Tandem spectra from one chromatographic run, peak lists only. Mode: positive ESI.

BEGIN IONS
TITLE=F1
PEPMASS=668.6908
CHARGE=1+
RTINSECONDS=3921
510.703 4
608.792 5
622.799 6
632.866 6
634.848 4
649.881 4
650.818 100
651.715 3
END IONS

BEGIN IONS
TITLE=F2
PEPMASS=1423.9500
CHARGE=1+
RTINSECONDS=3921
95.086 6
109.101 4
121.101 4
135.117 3
176.993 3
237.221 4
256.959 9
274.969 100
275.973 7
276.974 5
547.472 5
548.475 6
573.487 11
574.491 19
575.500 21
576.506 21
577.510 8
601.516 4
602.525 6
603.525 4
END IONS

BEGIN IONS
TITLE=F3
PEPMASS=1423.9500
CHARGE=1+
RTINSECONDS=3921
547.586 8
548.571 10
549.615 5
573.650 25
574.610 30
575.589 43
576.603 34
577.605 13
601.728 8
602.594 13
603.691 6
821.561 20
822.581 27
823.610 12
830.591 3
831.527 5
832.631 4
847.601 53
848.586 90
849.579 100
850.590 92
851.598 47
875.607 18
876.610 36
877.610 22
END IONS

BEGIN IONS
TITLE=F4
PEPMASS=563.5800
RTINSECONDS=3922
123.115 4
125.138 3
166.987 3
177.214 5
191.181 4
256.290 3
312.330 4
503.574 3
507.550 4
513.650 21
519.684 3
520.641 3
521.616 5
527.668 21
531.699 14
534.660 9
535.666 6
544.643 18
545.651 100
546.657 15
END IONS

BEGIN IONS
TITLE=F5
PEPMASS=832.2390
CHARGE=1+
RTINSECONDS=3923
149.045 28
167.055 12
184.073 16
221.084 38
225.043 22
239.095 24
281.051 26
285.009 26
299.062 49
341.018 11
344.976 11
355.070 100
359.028 27
400.985 7
415.036 22
418.995 6
429.089 6
END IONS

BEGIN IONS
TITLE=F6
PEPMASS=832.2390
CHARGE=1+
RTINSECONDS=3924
221.068 4
267.001 9
281.052 23
341.051 5
355.072 100
415.119 3
429.103 13
503.151 18
577.109 4
815.155 4
END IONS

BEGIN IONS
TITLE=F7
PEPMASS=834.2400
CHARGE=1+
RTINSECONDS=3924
149.045 55
167.055 18
221.084 54
222.084 10
223.080 11
225.043 26
239.095 33
281.051 34
282.052 13
283.048 10
285.009 35
286.009 10
287.006 12
299.061 63
300.062 24
301.058 26
341.017 10
344.975 11
355.070 100
356.070 49
357.067 69
359.028 28
360.029 13
361.025 19
415.036 17
416.036 10
417.034 22
791.595 9
END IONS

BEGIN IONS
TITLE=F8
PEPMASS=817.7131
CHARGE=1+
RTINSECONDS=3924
184.004 100
185.020 4
632.633 18
676.739 10
799.815 19
END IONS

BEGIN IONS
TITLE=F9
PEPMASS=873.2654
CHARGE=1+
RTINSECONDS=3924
183.996 51
185.068 16
186.010 5
577.648 3
589.579 4
687.724 100
688.711 28
760.754 8
785.063 3
812.965 11
813.924 3
814.921 5
816.895 7
817.752 11
840.770 4
854.914 29
855.865 17
END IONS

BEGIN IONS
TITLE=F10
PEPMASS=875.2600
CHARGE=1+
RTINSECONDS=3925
311.247 10
381.445 11
508.418 10
587.710 14
601.645 81
608.653 11
622.432 12
689.785 64
690.738 30
695.683 25
728.984 15
733.844 15
774.075 13
787.891 10
800.922 16
811.901 22
814.916 16
815.855 18
817.061 23
818.890 28
819.810 19
822.026 12
829.952 24
838.954 12
841.827 11
845.802 11
856.944 100
857.981 63
END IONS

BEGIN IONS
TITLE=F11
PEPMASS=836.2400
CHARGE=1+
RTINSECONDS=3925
149.045 57
151.042 17
164.008 21
167.055 22
221.084 51
222.084 20
223.080 23
225.043 26
239.095 31
240.095 13
241.092 18
281.051 26
282.051 19
283.048 27
285.009 22
286.010 12
287.006 20
299.061 46
300.062 28
301.059 49
355.070 63
356.070 51
357.067 100
358.068 39
359.060 28
360.029 13
361.026 28
417.034 25
END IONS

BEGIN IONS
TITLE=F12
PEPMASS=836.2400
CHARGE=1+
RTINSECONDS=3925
267.071 8
268.024 6
269.074 10
281.101 15
282.069 10
283.085 21
284.081 6
343.154 7
355.124 45
356.105 42
357.123 100
358.099 36
359.121 34
430.141 5
431.215 12
432.212 6
433.209 7
505.245 16
506.228 10
507.243 11
581.258 6
776.637 12
777.769 11
779.782 7
792.749 34
793.754 12
817.942 9
819.088 17
END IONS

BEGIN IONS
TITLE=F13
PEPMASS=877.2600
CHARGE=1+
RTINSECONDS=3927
484.581 10
575.846 14
602.620 23
603.696 26
605.935 22
606.916 32
608.293 18
691.959 13
693.914 12
694.725 11
735.835 36
736.918 23
753.679 9
764.926 11
802.069 10
813.983 19
815.091 11
818.000 44
818.795 100
820.861 26
821.802 13
832.860 16
833.765 35
841.200 11
842.089 11
843.004 11
858.976 44
859.963 36
END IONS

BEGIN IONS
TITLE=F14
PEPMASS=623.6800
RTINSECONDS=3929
267.267 5
268.276 5
323.367 21
604.778 18
605.763 100
606.740 10
END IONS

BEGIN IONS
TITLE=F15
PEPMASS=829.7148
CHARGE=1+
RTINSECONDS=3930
184.025 100
184.821 3
687.784 3
688.754 42
811.862 41
END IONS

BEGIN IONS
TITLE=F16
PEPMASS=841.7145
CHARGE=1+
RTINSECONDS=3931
184.046 100
656.755 8
729.841 4
781.869 5
782.800 10
783.970 4
794.596 4
822.928 5
823.881 60
824.824 4
END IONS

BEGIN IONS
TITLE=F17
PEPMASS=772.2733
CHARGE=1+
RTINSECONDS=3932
149.045 55
167.055 21
184.073 15
209.012 4
221.084 100
225.043 83
227.022 5
239.095 67
281.051 28
285.009 3
295.103 32
299.062 52
313.114 7
355.070 12
369.122 14
END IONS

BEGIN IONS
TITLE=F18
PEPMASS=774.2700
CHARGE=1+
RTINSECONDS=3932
149.045 78
150.043 7
151.041 9
167.055 31
184.073 41
221.084 100
222.085 28
223.081 29
225.043 90
226.042 20
227.038 20
239.095 70
240.096 18
241.092 19
281.051 21
282.051 10
283.048 13
295.103 27
296.103 12
297.100 15
299.061 41
300.062 16
301.059 21
355.069 8
357.066 8
369.121 10
371.120 9
717.540 6
END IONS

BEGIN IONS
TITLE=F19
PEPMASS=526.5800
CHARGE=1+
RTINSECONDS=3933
507.783 100
508.792 11
END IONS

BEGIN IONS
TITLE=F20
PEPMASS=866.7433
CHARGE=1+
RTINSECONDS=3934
95.086 6
120.966 14
125.000 4
146.982 35
170.154 6
184.073 100
187.844 4
207.998 97
264.267 7
278.091 4
309.915 5
360.838 5
392.284 5
496.545 10
497.548 12
524.577 11
525.581 20
537.577 5
659.596 21
661.607 8
676.036 6
683.563 10
683.662 31
748.534 6
807.651 23
END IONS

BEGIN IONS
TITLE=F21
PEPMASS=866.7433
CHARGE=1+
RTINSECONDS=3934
208.070 4
496.703 7
497.695 8
524.668 11
525.751 17
659.749 8
681.783 8
683.709 3
686.809 18
704.834 4
711.787 5
725.857 4
757.909 4
779.739 9
806.789 3
807.758 56
808.884 4
834.837 3
848.848 100
849.865 4
END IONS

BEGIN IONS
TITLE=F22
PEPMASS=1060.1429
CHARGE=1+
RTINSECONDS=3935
148.971 4
151.172 5
181.955 4
214.944 4
353.717 3
354.685 4
372.410 4
428.211 4
431.302 15
470.422 4
472.341 8
473.281 5
524.576 90
536.576 100
583.229 4
677.872 4
END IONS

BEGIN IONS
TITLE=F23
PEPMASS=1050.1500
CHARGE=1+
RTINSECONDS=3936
524.577 51
525.580 100
526.584 50
END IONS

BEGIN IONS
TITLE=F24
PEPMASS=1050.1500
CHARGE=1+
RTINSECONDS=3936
524.782 58
525.695 100
526.659 45
END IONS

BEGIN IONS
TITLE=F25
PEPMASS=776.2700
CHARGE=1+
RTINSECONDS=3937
149.045 80
150.043 15
151.042 29
167.055 27
169.052 11
184.073 64
221.084 100
222.085 45
223.081 64
224.083 13
225.043 71
226.043 30
227.039 55
239.095 65
240.095 31
241.092 40
281.050 16
283.047 19
295.102 23
296.104 17
297.101 27
298.101 11
299.061 29
300.063 20
301.059 36
302.060 12
357.069 10
371.122 11
END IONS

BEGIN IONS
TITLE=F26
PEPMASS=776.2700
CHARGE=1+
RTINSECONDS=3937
207.046 17
208.103 11
209.038 19
221.132 68
222.083 43
223.096 68
224.056 15
225.212 12
281.071 14
282.057 11
283.161 19
295.159 51
296.153 37
297.139 67
298.105 26
299.121 17
369.199 33
370.222 31
371.176 100
372.152 36
373.148 41
445.301 20
447.276 12
520.333 10
719.683 36
720.635 12
757.942 31
759.263 90
END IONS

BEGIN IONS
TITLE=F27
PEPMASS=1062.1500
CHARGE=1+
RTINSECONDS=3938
123.845 4
169.035 4
181.807 4
190.181 4
272.294 6
290.182 5
300.324 6
306.689 6
326.347 4
375.306 5
383.410 5
461.879 5
506.561 5
524.576 100
525.581 33
526.576 7
536.575 13
537.579 26
538.593 70
560.032 4
964.913 6
975.341 5
1055.069 4
END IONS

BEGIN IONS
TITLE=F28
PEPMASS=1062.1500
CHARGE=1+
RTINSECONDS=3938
459.543 5
474.515 5
475.464 4
505.431 3
510.730 4
524.641 95
525.667 65
526.754 34
536.649 12
537.666 25
538.654 100
552.825 6
1029.990 9
1044.008 7
END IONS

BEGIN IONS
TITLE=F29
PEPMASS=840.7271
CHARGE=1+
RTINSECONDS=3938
91.020 3
106.913 4
146.981 4
184.073 100
185.078 3
207.998 13
255.102 3
264.269 4
269.943 3
277.181 3
563.472 3
567.645 3
590.564 3
657.632 16
702.348 4
772.845 4
773.298 4
781.627 8
END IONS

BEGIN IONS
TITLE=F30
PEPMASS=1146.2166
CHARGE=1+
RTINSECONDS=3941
103.926 3
142.993 3
179.861 3
241.190 3
267.267 12
292.167 4
323.330 22
406.793 3
427.311 3
429.116 3
502.778 3
524.575 44
622.649 100
677.995 4
900.626 4
958.730 4
END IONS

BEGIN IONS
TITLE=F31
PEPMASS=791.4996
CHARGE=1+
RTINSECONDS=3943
322.025 17
323.083 6
417.475 16
435.487 30
436.484 100
469.494 5
605.691 8
606.651 13
607.636 51
648.817 5
651.780 4
668.710 14
691.859 5
694.681 8
732.786 4
733.740 6
735.757 4
736.613 31
749.823 4
756.719 4
762.510 3
773.846 12
774.843 45
775.707 24
END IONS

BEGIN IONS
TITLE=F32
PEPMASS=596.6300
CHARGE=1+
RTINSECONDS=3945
201.070 10
240.271 3
267.310 5
268.304 7
272.275 5
296.343 10
297.367 4
300.309 19
312.327 16
324.385 6
340.369 100
341.016 5
368.414 26
560.665 8
561.722 5
577.730 5
578.716 35
579.677 20
END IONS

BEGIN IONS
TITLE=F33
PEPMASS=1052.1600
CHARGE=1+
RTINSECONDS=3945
268.300 8
269.303 10
270.306 6
296.331 7
297.335 10
298.338 6
507.569 4
508.573 6
524.576 16
525.580 65
526.583 100
527.586 63
528.589 17
END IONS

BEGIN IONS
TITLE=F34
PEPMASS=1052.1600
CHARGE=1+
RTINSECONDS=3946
524.745 16
525.720 70
526.696 100
527.705 61
528.684 18
END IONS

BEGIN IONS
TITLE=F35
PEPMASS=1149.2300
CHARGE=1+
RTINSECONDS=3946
524.675 11
525.665 12
622.791 5
623.797 15
624.770 99
625.762 100
END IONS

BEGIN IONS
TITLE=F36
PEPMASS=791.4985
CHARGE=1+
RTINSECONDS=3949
183.964 6
322.072 4
417.428 10
435.461 18
605.701 13
606.644 100
735.758 4
772.838 9
773.868 12
774.741 4
END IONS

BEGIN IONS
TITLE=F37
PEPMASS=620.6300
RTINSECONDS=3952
265.287 13
284.355 11
298.369 7
321.400 5
323.391 27
562.712 6
578.677 4
584.683 7
585.718 4
592.760 97
593.551 6
602.725 100
603.747 17
END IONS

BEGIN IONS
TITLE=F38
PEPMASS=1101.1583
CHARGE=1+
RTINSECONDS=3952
471.462 50
472.476 16
473.404 16
498.486 18
499.469 100
500.413 9
514.688 11
515.443 13
516.478 11
517.536 10
524.619 55
525.677 60
526.528 20
527.487 66
540.535 90
541.527 11
568.547 12
576.785 34
577.786 39
611.819 10
762.847 15
1042.352 11
1051.849 23
1052.588 41
1065.316 14
1066.167 12
1083.052 95
1084.202 33
END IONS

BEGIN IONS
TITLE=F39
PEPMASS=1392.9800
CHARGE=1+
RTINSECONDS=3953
289.811 10
310.233 4
315.153 7
465.891 17
486.294 9
741.019 9
765.585 20
826.477 100
912.571 15
1076.739 45
1224.033 10
1335.736 8
1375.631 11
1376.521 33
END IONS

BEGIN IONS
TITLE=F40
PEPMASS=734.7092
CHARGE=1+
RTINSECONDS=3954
184.007 96
184.910 7
435.447 7
437.335 24
463.439 26
465.507 9
491.438 19
493.526 6
519.416 18
524.592 8
547.581 8
549.633 8
573.517 18
601.702 7
608.689 7
658.759 32
674.772 10
676.559 45
677.564 12
678.694 7
688.982 11
689.790 13
698.790 12
699.868 29
701.826 6
715.793 38
716.817 100
717.745 59
END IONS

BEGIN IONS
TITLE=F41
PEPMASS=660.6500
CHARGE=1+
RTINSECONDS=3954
264.258 23
265.276 27
266.290 7
282.263 3
292.314 15
293.302 20
294.287 7
629.762 6
630.777 15
641.793 47
642.735 100
643.456 4
END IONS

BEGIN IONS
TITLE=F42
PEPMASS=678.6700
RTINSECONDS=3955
620.738 24
622.654 4
643.869 3
659.829 11
660.812 100
661.742 19
END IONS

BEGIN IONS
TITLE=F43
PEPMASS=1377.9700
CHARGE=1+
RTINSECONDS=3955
309.295 52
348.098 35
503.537 21
561.785 19
613.613 21
615.543 13
634.476 25
641.811 16
724.043 12
785.807 12
804.092 13
872.751 21
884.911 11
921.876 14
993.802 15
1013.831 23
1113.053 11
1220.159 22
1247.414 18
1258.421 20
1262.246 11
1265.255 31
1315.343 22
1318.661 20
1331.173 18
1357.262 21
1360.498 100
1361.337 21
END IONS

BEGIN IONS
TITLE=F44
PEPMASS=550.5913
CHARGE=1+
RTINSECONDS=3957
95.086 2
97.101 2
109.101 2
111.117 1
121.101 1
123.117 1
135.117 1
282.315 1
284.295 9
292.300 1
293.304 1
294.315 5
296.331 5
297.335 1
298.311 1
300.326 5
531.571 1
532.583 4
550.585 100
END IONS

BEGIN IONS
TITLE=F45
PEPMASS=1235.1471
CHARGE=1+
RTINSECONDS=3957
426.931 22
508.000 27
524.974 30
525.744 42
570.823 19
578.050 18
593.450 29
602.618 19
604.549 36
605.581 26
606.558 34
633.369 24
647.629 30
648.495 43
693.490 24
702.720 18
710.899 100
711.980 86
721.984 18
797.814 21
1035.139 42
1132.592 28
1134.161 29
1159.394 21
1203.048 46
1217.147 82
1218.279 37
1219.018 25
END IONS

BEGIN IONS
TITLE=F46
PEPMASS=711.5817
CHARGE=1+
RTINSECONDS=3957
543.396 13
599.458 100
654.507 4
655.520 33
711.581 3
END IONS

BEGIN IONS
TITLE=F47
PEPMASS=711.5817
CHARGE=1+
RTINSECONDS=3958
599.604 12
654.875 18
655.656 100
656.365 7
END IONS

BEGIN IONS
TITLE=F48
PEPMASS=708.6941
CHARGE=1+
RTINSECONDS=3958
407.391 4
409.360 8
411.433 6
437.498 6
465.435 5
467.565 5
482.525 16
491.529 4
522.596 5
536.406 5
537.709 7
538.659 4
603.774 7
621.794 10
632.687 11
645.828 9
647.074 4
649.964 6
650.915 33
651.744 21
652.623 48
653.742 17
660.880 5
663.554 18
673.784 15
689.797 20
690.842 100
691.768 36
END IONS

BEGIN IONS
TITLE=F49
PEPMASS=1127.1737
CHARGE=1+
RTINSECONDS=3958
515.456 13
517.531 11
524.589 57
525.657 69
526.753 35
540.564 64
542.589 15
550.549 24
552.433 26
565.534 13
566.644 46
567.484 13
568.511 32
600.880 39
601.749 100
602.708 86
603.755 23
628.723 13
789.084 12
816.894 10
868.914 12
986.255 11
1053.147 17
1067.035 31
1069.138 19
1108.607 12
1109.340 57
1110.087 38
END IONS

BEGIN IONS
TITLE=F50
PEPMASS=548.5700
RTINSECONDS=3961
137.131 3
237.260 21
265.284 6
282.321 14
294.278 4
323.385 3
473.662 3
490.739 4
529.693 9
530.695 100
531.637 12
END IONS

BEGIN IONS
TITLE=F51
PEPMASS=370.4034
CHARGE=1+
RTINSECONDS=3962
147.190 7
159.062 5
162.127 5
163.098 5
165.148 9
178.207 5
180.191 8
195.082 30
201.186 6
216.208 7
227.223 8
234.275 12
244.145 17
258.310 5
268.973 5
281.106 7
287.227 7
292.348 5
295.057 17
297.356 6
311.293 9
315.333 41
324.400 6
329.165 42
335.334 9
353.297 100
353.932 11
360.854 9
END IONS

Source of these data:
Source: Homo sapiens
MS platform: LTQ Orbitrap Velos
Time: 0 h
Material: primary human airway epithelial cells
Method: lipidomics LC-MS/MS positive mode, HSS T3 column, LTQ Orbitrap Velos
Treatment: mock infection
Study: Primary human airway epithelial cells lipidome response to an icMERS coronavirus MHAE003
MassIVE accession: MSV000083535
